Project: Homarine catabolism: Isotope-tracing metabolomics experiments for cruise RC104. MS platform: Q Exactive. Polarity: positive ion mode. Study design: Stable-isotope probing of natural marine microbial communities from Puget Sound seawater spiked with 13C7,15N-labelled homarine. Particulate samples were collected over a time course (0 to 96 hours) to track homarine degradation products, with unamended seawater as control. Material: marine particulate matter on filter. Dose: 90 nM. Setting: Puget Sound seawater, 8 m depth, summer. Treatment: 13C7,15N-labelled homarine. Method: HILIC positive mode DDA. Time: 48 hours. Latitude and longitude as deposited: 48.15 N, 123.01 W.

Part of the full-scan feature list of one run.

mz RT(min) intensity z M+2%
358.2007 21.16 8.5e3 - -
229.1988 21.18 8.4e3 - -
99.9709 21.18 8.1e3 - -
194.0844 21.20 5.9e4 - -
307.9559 21.20 1.9e4 - -
156.9825 21.20 1.8e4 - -
270.0109 21.20 1.5e4 - -
224.9872 21.20 1.2e4 - -
126.0349 21.20 1.0e4 - -
142.0478 21.22 1.2e4 - -
100.0509 21.22 9.6e3 - -
436.3416 21.22 8.4e3 - -
223.0963 21.27 1.8e4 - -
319.1146 21.27 1.0e4 - -
101.0349 21.27 8.8e3 - -
243.2065 21.30 9.1e3 - -
122.9699 21.32 9.9e3 - -
301.9516 21.32 9.4e3 - -
117.1388 21.37 7.7e3 - -
197.0167 21.39 1.2e4 - -
213.2812 21.42 8.5e3 - -
156.9825 21.43 1.6e4 - -
195.9742 21.46 6.2e4 - -
123.3942 21.46 9.8e3 - -
214.9020 21.46 7.8e3 - -
142.0478 21.48 1.6e4 - -
165.0638 21.53 3.6e4 - -
95.0859 21.53 1.0e4 - -
88.0891 21.53 9.0e3 - -
109.0763 21.53 9.0e3 - -
147.0916 21.55 1.2e4 - -
255.9621 21.55 1.2e4 - -
260.9971 21.55 1.0e4 - -
156.9824 21.58 1.6e4 - -
498.9499 21.58 9.9e3 - -
327.9434 21.58 8.9e3 - -
216.0051 21.58 8.3e3 - -
165.0507 21.60 9.7e3 - -
329.9638 21.60 9.5e3 - -
308.9567 21.65 9.7e3 - -
415.9811 21.67 8.9e3 - -
172.9583 21.67 8.1e3 - -
226.1799 21.72 7.8e3 - -
142.0479 21.75 1.5e4 - -
161.9987 21.75 8.5e3 - -
502.9144 21.75 8.3e3 - -
181.9387 21.75 8.2e3 - -
167.0431 21.75 7.9e3 - -
187.1261 21.75 7.8e3 - -
184.0749 21.79 1.5e4 - -
88.0891 21.79 8.1e3 - -
224.0365 21.79 7.7e3 - -
226.0529 21.82 7.9e3 - -
254.9986 21.82 7.7e3 - -
115.0592 21.82 7.7e3 - -
156.9825 21.84 1.8e4 - -
161.1072 21.86 9.7e3 - -
201.0011 21.86 9.7e3 - -
123.0552 21.86 9.2e3 - -
268.9768 21.86 9.0e3 - -
237.9538 21.86 7.7e3 - -
73.5323 21.89 2.6e4 - -
416.9776 21.91 1.0e4 - -
142.0478 21.93 1.5e4 - -
542.9395 21.95 1.1e4 - -
497.9177 21.95 1.0e4 - -
256.2631 21.95 9.2e3 - -
183.0349 21.95 8.7e3 - -
87.0558 21.95 8.2e3 - -
368.9574 21.95 7.9e3 - -
123.3942 21.98 1.1e4 - -
123.0655 21.98 9.1e3 - -
214.9015 21.98 8.1e3 - -
156.9825 22.03 2.1e4 - -
107.0705 22.03 1.6e4 - -
647.8831 22.03 1.0e4 - -
244.1905 22.03 8.3e3 - -
128.0706 22.03 8.1e3 - -
243.2065 22.05 8.8e3 - -
83.0159 22.07 3.9e4 - -
76.0399 22.07 8.9e3 - -
165.0638 22.09 3.5e4 - -
525.8930 22.09 8.9e3 - -
142.0479 22.12 1.3e4 - -
183.0324 22.12 9.9e3 - -
180.0728 22.14 9.0e3 - -
165.0303 22.14 8.5e3 - -
128.1070 22.14 8.0e3 - -
197.9718 22.14 7.8e3 - -
178.1225 22.17 8.3e3 - -
177.0545 22.19 1.9e4 - -
103.0869 22.19 1.0e4 - -
254.9985 22.19 9.5e3 - -
144.0309 22.19 9.1e3 - -
343.2950 22.21 9.6e3 - -
315.0034 22.21 8.0e3 - -
224.9788 22.21 7.8e3 - -
165.0638 22.23 3.2e4 - -
496.9169 22.23 1.9e4 - -
523.8952 22.23 1.7e4 - -
